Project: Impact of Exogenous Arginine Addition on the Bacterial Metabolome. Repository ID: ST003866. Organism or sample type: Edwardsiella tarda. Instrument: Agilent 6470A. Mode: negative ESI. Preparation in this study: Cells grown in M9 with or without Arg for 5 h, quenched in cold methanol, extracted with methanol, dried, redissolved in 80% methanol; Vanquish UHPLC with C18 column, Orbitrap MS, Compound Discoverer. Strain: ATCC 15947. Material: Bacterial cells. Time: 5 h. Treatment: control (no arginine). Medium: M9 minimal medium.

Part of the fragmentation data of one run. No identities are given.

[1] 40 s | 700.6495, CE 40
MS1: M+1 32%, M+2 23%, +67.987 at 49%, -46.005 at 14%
51.0309 10
58.9579 15
61.9095 10
62.8929 12
87.9241 14
102.9475 100
146.9377 85
178.8845 11
190.9274 40
408.7881 26
485.7183 12

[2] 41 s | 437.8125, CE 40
78.9578 36
99.9244 32
103.9186 25
147.0943 17
173.9594 16
222.2200 36
222.2432 28
269.2115 100
307.8524 22

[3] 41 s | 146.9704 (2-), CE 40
58.9577 20
87.9241 57
90.9322 3
102.9476 100
103.9192 5
103.9485 2
105.9345 5
123.9451 2
220.5536 6

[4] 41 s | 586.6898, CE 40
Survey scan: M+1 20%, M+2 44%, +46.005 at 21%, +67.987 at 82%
54.9512 76
164.9982 87
165.1448 85
198.0950 100
320.7822 90

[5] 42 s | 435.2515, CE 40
78.9168 10
78.9579 31
99.9245 99
100.9035 10
175.9021 11
188.8581 16
199.8501 14
228.8519 12
245.8113 12
267.2330 100
274.8594 24
378.8153 14
379.8237 16
435.2531 22

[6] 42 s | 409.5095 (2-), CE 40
78.9579 57
130.8878 47
174.8781 100
206.8503 26
218.8686 72
224.8607 53
262.8592 24
264.8191 35
268.8505 56
308.8089 52
312.8414 38
340.8347 33
352.7985 70
364.8002 44

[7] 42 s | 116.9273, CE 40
59.0126 1
73.0283 1
99.9246 17
100.9247 1
116.9276 100

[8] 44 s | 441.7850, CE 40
53.7528 18
60.8121 18
84.1981 21
104.5361 15
105.6067 17
219.2774 31
219.3033 100
236.4274 17
283.8005 23

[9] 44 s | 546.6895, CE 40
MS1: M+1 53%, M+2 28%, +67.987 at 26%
75.0771 69
111.0909 79
164.8491 100
242.8923 88

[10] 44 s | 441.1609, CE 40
99.9245 84
106.9973 69
171.8896 52
224.7524 76
283.7981 71
356.7772 100
361.3855 67

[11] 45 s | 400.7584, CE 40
90.1006 20
90.9154 24
99.9246 21
100.9322 18
219.1280 100
219.1544 49
260.8200 34
304.8102 28
332.8076 24
344.7670 25
369.2164 21

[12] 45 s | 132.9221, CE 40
115.9194 100

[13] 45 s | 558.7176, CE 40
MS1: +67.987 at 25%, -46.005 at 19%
78.7593 31
137.6739 37
183.2444 37
221.2237 100
221.2497 75
308.8629 38

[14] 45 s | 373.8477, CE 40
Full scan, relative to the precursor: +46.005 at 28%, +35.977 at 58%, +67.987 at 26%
58.9808 9
87.1017 9
99.9243 12
169.1762 10
181.8396 8
218.0103 100
280.0446 10

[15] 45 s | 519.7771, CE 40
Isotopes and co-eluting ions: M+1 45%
99.9250 29
211.0904 14
218.2049 100
218.2309 35
233.8348 13
305.8596 18
307.8562 21
487.3798 17

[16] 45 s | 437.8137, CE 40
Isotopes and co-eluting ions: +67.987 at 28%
54.9681 18
78.9580 23
99.9244 39
103.9187 26
127.9188 17
219.0072 60
219.0343 100
265.7122 23
269.2105 93
433.3359 20

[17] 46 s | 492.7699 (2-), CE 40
99.9238 39
103.9176 34
146.8823 49
190.8714 36
218.1636 95
218.2136 41
218.8683 42
224.7429 56
264.9489 35
267.2335 100
268.2368 34
270.9211 35
336.8031 58
424.7866 61

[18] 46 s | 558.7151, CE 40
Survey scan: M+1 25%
62.6200 12
68.7896 13
87.2175 14
103.7089 13
140.0209 13
153.3349 14
219.1780 100
232.5783 17

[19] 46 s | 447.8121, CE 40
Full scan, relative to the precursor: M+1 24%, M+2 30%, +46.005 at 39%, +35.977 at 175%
99.9246 100
199.8504 52
215.8449 31
242.1815 27
267.7862 45
299.8226 42
401.8089 52
429.8028 29

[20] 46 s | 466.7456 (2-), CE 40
99.9243 34
102.9473 19
146.9373 20
146.9598 58
174.9551 100
208.8387 13
218.8433 86
269.2112 12
276.8960 27
298.7787 13
320.8855 40
354.7684 13
398.7602 17
769.9183 12

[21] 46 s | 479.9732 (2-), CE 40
74.2011 26
78.9578 47
80.0894 25
99.9244 100
102.9473 48
146.9375 50
218.2370 54
218.2448 48
218.2819 38
224.7374 40
224.7604 33
253.3879 26
283.2292 32
435.9641 32

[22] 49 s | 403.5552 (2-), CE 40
78.9578 100
81.9095 9
99.9244 31
102.9475 19
134.0461 36
146.9371 17
158.9241 9
189.9304 10
190.9271 18
199.8506 9
219.6912 44
257.8560 12
267.2326 47
728.1624 14

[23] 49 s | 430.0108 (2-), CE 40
78.9578 100
98.0924 3
99.9249 5
146.7679 3
149.5007 3
223.1559 4
223.1791 9
464.5926 3
781.0680 7

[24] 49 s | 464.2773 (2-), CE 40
71.9179 3
78.9579 9
99.9248 4
139.8038 3
141.0957 3
196.0372 5
219.9977 17
267.2328 100
267.2654 5
268.2358 5
283.8012 8
464.2779 50
779.4017 4
843.9172 4

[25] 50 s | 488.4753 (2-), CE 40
78.9579 18
99.9248 18
102.9479 29
121.3419 11
134.0459 22
136.9081 12
138.3694 10
146.9371 22
190.9282 19
218.1209 100
303.4389 19
331.4291 9
435.4632 32
464.7110 11

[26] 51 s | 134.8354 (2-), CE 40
134.8315 1
134.8646 100
134.8894 2
135.0291 1

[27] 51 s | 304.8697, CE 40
74.9528 44
87.9242 42
99.9249 34
101.9243 31
102.9475 35
103.9189 47
118.9423 100
130.9824 77
146.9379 21
158.9775 97
162.9324 60
191.8642 28
246.8114 31
260.8792 48

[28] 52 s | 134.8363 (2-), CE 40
75.0073 100

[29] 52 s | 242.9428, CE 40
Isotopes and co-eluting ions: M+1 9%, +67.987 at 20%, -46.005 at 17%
118.9649 16
122.8932 22
130.9422 14
146.9600 77
152.9118 12
165.8706 9
174.9551 100

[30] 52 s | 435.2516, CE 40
78.9578 22
99.9246 69
99.9311 13
113.9648 10
115.9199 13
224.7511 20
233.2756 11
267.2323 100
274.8604 17
336.3793 12
406.7279 12
426.7209 12
435.2567 22

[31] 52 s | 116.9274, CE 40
99.9246 17
100.9250 1
116.9277 100

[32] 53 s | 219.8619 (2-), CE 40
87.9241 52
99.9244 40
100.9245 20
103.9188 100
126.4036 14
129.8660 92
129.9456 13
130.8738 15
161.8560 74
175.8624 16
176.8574 15
190.8500 35
191.8451 20
201.8343 24

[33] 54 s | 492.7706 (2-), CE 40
95.3155 13
102.8708 13
174.8774 15
185.2133 13
191.9416 15
203.1410 13
218.6833 34
218.7092 100
249.1646 14
267.2333 53
312.7003 14
336.8062 18
409.2045 16
424.7873 29

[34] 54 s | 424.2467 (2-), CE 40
78.9577 13
96.5342 11
99.9242 23
205.8591 11
206.8512 13
218.2996 100
224.8602 22
227.2011 95
268.8522 13
356.8301 20
424.2465 48
664.6963 12
705.1398 11
736.0747 11

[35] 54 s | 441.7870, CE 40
58.5862 15
66.4226 13
75.3552 16
89.1454 15
99.9242 26
154.9472 14
219.5579 100
283.8021 19

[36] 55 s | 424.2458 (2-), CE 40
99.9248 22
103.9189 13
184.1483 12
205.8597 13
218.9885 17
219.0140 61
224.8602 24
227.2011 100
237.2284 11
268.8514 26
278.8541 12
356.8308 22
424.2462 38
437.7853 11

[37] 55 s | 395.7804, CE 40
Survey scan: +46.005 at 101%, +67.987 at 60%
50.9414 29
87.9242 27
99.9246 22
101.1135 21
103.9190 24
163.0455 23
222.2378 100
227.2010 98
248.8226 28
283.8027 38
315.2831 26

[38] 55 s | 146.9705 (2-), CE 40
58.9578 16
87.9241 60
89.9243 3
90.9323 8
102.9476 100
103.9189 7
105.9346 7
118.9650 3
123.9455 6

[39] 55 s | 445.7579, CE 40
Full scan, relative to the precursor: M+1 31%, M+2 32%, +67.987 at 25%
91.9230 40
95.9548 35
98.0591 38
99.9244 38
103.9191 68
110.0734 35
118.0899 37
170.1087 45
219.1477 38
297.8261 100
323.3415 44

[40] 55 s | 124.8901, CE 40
69.0332 25
97.0282 21
108.8983 12
121.1455 9
124.8931 100

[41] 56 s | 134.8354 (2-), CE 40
75.0075 41
134.8388 100

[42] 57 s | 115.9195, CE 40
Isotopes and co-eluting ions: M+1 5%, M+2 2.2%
99.9246 100
115.9196 75

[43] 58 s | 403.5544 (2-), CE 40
78.9577 87
99.9244 56
102.9477 17
134.0460 36
146.9372 24
199.8507 30
213.8664 16
218.4983 100
228.6396 14
267.2324 79
318.0263 13
492.0743 13
516.7660 15
737.4418 15

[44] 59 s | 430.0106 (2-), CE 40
70.7315 5
78.9578 100
80.2748 4
99.9239 8
103.9194 5
219.6903 32
230.8514 6
447.7303 5
456.0600 5
501.2032 5
715.3627 5
764.5317 5

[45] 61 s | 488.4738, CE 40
56.9763 36
78.9578 97
92.9186 34
99.9247 40
102.9476 100
134.0464 70
136.9079 73
146.9379 59
190.9283 41
328.7628 39

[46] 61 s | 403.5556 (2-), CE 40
78.9578 68
99.9248 50
102.9472 20
134.0460 19
145.9398 16
146.9369 16
199.1356 14
199.8507 27
218.4886 23
218.5143 100
243.8856 15
267.2328 55
289.8872 18
603.6237 14

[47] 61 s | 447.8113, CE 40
99.9246 100
199.8509 56
224.7588 58
266.9907 35
401.8087 74
429.8041 37

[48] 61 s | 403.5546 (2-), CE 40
78.9577 62
99.9243 49
102.9478 22
121.3394 14
134.0456 27
146.9379 27
152.9958 18
190.9278 19
199.8503 21
215.8431 16
219.5110 100
242.3076 13
267.2318 72
421.1106 13

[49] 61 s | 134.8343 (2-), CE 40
134.8403 1
134.8445 1
134.8646 100
134.8929 3
135.0293 1

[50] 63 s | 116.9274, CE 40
99.9246 17
100.9248 1
116.9277 100

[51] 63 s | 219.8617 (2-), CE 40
87.9241 43
99.9247 23
100.9248 17
101.9234 16
103.9192 68
104.9268 13
129.8660 100
130.9423 14
161.8560 67
184.8758 16
190.8497 20
191.8457 26
201.8348 18
221.5417 27

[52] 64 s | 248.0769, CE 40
87.9240 43
92.9188 82
99.9245 98
100.9248 44
103.9188 53
117.9277 29
135.9120 34
135.9453 24
136.9087 91
179.9350 44
180.8992 60
181.8965 100
201.8792 54
229.8733 39

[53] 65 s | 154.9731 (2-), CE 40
66.9430 17
66.9932 20
78.9581 6
83.0493 6
87.0076 10
88.0029 5
96.9590 8
110.9097 13
110.9328 7
110.9832 100
112.0154 23
140.0104 40
154.9732 24
219.6039 19

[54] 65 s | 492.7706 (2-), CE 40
84.0679 33
99.9245 39
118.6749 32
146.8832 55
218.8686 34
221.4861 62
221.5114 100
230.4826 31
267.2325 71
268.8491 35
308.8097 34
327.6135 31
336.8036 61
424.7843 46

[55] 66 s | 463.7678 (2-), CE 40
76.9451 7
78.9578 10
86.1337 7
121.5524 9
179.4603 7
218.3509 45
218.3780 23
267.2331 100
279.7683 10
283.8013 25
303.4395 8
407.7966 10
666.6418 9
831.4469 8

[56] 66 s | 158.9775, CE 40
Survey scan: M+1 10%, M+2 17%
61.9872 4
70.9976 9
86.9925 15
97.0645 3
99.9246 2
102.9875 34
103.9884 2
114.9874 8
130.9825 100
131.9832 7
158.9772 6

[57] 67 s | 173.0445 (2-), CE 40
75.0075 25
99.0072 3
99.9245 55
100.9324 3
100.9436 7
111.0801 7
115.9194 34
116.9274 31
116.9379 4
128.8769 100
128.9469 5
154.9465 15
205.8598 5
220.1004 10

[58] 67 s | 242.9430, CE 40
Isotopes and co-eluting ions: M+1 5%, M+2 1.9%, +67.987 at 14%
118.9648 16
122.8925 4
146.9600 77
174.9551 100

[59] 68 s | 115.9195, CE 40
99.9246 97
115.9196 100

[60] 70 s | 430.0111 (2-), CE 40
65.2334 6
78.9578 100
124.2000 6
183.9391 7
209.8299 7
224.0757 16
238.2067 7
287.7966 8
289.8075 8
290.8889 6
305.4264 6

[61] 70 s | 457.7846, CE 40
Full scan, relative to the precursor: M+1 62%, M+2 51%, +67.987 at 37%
81.9837 30
102.0061 26
103.9192 48
220.0612 100
220.0872 68
307.8545 68
309.8559 40
361.7781 36

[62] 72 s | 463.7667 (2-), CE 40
78.9578 15
99.9243 12
107.1436 10
218.3734 24
218.4087 11
224.7462 17
231.2221 11
257.4474 10
267.2326 100
279.7708 16
283.8004 44
395.7854 21
413.7865 13
475.6799 10

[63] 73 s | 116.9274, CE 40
99.9246 17
100.9248 1
116.9277 100

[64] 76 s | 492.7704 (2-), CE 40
190.8721 31
221.4469 82
224.8598 46
264.8165 29
267.2296 27
268.8495 66
312.4450 28
312.8401 45
336.8052 39
347.1297 26
356.8315 100
380.7935 30
424.7826 40
693.4375 30

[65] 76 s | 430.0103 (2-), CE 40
78.9577 100
99.9251 10
124.7779 7
141.1893 8
149.3774 7
198.9969 7
219.1301 10
219.1559 50
237.9548 9
240.0437 7
253.9525 8
383.8875 36
412.8256 12
437.7078 8

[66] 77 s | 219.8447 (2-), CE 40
87.9240 2
103.9190 4
124.8902 2
129.8661 27
129.9581 2
130.8744 3
155.9451 2
161.8560 23
166.8652 2
174.8640 2
184.8754 4
201.8340 6
201.8787 1
219.8448 100

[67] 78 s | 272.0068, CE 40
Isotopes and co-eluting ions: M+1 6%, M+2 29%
78.9578 54
140.0106 43
152.9948 13
171.0055 2
214.0233 2
214.0479 100
220.1519 3
220.1781 3
225.9156 2
226.8764 3
228.8921 3
272.0070 16

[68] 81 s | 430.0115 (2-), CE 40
78.9578 100
96.9818 7
99.6569 7
104.7790 9
135.9959 7
220.1736 36
233.5699 7
383.8846 15
859.1181 8

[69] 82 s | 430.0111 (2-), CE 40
63.6644 8
64.4624 9
70.4985 8
78.9578 100
204.6656 9
219.6288 28
219.6542 19
236.5212 8
303.6895 10
345.5791 10

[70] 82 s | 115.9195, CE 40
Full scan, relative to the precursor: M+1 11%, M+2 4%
99.9246 100
115.9196 91

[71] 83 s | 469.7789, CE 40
56.2838 22
84.5917 21
93.3717 21
112.1988 19
140.7175 20
197.3078 22
219.6056 100
283.8007 48
409.3816 22

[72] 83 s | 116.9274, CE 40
99.9246 17
100.9249 1
116.9277 100

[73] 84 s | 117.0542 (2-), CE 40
99.9246 100
100.9248 8

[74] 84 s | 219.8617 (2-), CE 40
87.9241 9
99.9243 7
103.9189 23
124.8902 10
125.8977 7
127.8689 6
129.8661 100
130.8738 14
160.8406 11
161.8561 87
176.8590 9
181.9243 23
184.8760 12
201.8339 18

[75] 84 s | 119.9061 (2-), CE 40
53.5247 6
59.7975 5
60.0746 6
61.9871 100
62.8824 6
84.9838 5
87.9240 9
89.9245 18
116.9276 13
117.8476 5
134.8932 9
194.4645 6
219.7642 26
219.7901 13

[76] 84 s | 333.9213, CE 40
61.9872 47
78.9578 75
99.9244 100
102.9474 90
103.9182 41
128.8766 67
146.9379 72
162.8392 42
199.8500 58
219.8450 59
224.7422 41
228.8661 63
271.8862 49
333.9245 54

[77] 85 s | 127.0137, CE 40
86.0238 18
99.0074 13
100.0394 9
127.0134 100

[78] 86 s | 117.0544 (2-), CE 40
99.9245 100
100.9248 9
219.6414 4

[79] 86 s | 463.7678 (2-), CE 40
196.0371 14
199.2806 9
218.6071 72
218.6331 16
239.5766 10
267.2328 100
283.8011 22
303.4400 11
650.2312 9
779.5991 11

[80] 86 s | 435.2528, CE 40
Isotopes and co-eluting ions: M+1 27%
99.9247 54
102.8741 16
119.9056 15
267.2346 100
296.8339 19
435.2517 36

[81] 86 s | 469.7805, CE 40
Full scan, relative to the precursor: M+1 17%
219.1698 96
219.1961 100
283.8019 65
324.9077 31

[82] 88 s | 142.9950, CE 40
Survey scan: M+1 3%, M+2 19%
55.0604 2
75.0075 100
76.0110 3
99.9248 2
113.9249 2
114.9877 5

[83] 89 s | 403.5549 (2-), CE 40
78.9578 100
99.9243 21
125.8550 15
134.0461 31
152.9946 20
218.3306 75
218.3577 89
267.2322 61
303.4471 20
345.2669 16
355.7629 17
434.7228 17
442.3855 16
444.1697 17

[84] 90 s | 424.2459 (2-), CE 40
99.3311 12
161.3412 15
221.5547 68
224.8600 36
227.2009 100
268.8512 44
310.5195 15
312.8400 22
335.4607 13
356.8296 37
424.2483 48
505.4202 15
546.2569 18
573.4578 17

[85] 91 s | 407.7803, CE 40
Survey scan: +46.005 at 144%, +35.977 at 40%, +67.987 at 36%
59.0362 24
99.9243 100
140.0231 25
220.2028 95
220.2303 71
271.8389 35
372.3660 29

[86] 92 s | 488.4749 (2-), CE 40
75.1266 20
78.9578 26
102.9476 42
132.1789 24
136.9078 20
164.0444 22
220.2760 100
280.8701 25
303.1155 24
352.8558 38
404.7678 27
435.4615 39
460.1870 22
587.8393 24

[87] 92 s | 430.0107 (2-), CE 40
60.0466 5
78.9578 100
215.2885 4
223.2364 10
223.2608 9
361.8192 5
426.1087 5
536.4213 6
727.9523 5
781.0800 9

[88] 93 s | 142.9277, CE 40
75.0075 100
78.9985 7
98.9059 5
99.9241 7
114.9878 5
128.0097 6

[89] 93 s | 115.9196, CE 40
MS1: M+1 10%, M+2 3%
99.9246 97
115.9197 100

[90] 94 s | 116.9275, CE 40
99.9245 17
100.9246 1
116.9277 100

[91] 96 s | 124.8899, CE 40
55.9934 12
69.0333 23
79.0014 11
97.0286 17
124.8916 100
